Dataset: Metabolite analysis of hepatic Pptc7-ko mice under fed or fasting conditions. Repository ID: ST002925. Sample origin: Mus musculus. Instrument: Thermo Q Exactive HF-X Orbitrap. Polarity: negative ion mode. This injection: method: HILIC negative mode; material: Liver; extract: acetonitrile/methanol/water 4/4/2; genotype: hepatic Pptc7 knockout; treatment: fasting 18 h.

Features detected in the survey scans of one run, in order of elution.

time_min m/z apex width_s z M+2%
12.77 79.9563 2.9e6 2 - -
12.77 167.0125 6.1e5 5 - -
12.78 76.9689 8.7e5 6 - -
12.84 112.0506 7.0e5 65 - -
12.85 140.9854 1.2e6 3 - -
12.87 295.9662 6.0e6 4 - -
12.87 222.0144 5.4e6 4 - -
12.87 133.0133 2.1e6 36 - -
12.87 313.9768 1.2e6 4 - -
12.87 355.9330 1.2e6 4 1 -
12.87 391.9542 1.1e6 4 1 -
12.87 303.0125 9.6e5 3 - -
12.87 237.9882 7.4e5 4 - -
12.87 377.9151 6.7e5 4 - -
12.87 281.0308 5.9e5 3 - -
12.88 373.9435 1.7e6 4 1 6
12.89 111.9461 1.4e6 4 - -
12.89 124.0006 1.2e6 24 - -
12.91 79.9563 3.3e6 4 - -
12.93 101.0234 7.1e5 81 - -
13.01 155.1240 9.0e5 4 - -
13.01 173.1023 8.4e5 3 - -
13.01 141.1228 6.9e5 4 - -
13.02 154.8759 1.3e6 6 - -
13.02 172.8099 1.2e6 6 - -
13.04 136.9902 2.0e6 18 - -
13.04 154.0267 1.1e6 5 - -
13.04 140.9853 1.1e6 3 - -
13.04 76.9689 9.5e5 17 - -
13.05 133.0133 1.7e6 3 - -
13.09 91.0291 1.3e6 58 - -
13.12 136.9902 1.8e6 3 - -
13.13 116.9275 8.3e5 84 - -
13.14 88.0393 9.4e5 118 - -
13.16 234.9136 8.1e5 122 - -
13.16 76.9689 9.4e5 10 - -
13.17 172.9980 5.9e5 3 - -
13.22 136.9902 2.0e6 6 - -
13.23 91.0291 1.3e6 34 - -
13.24 79.9563 3.3e6 4 - -
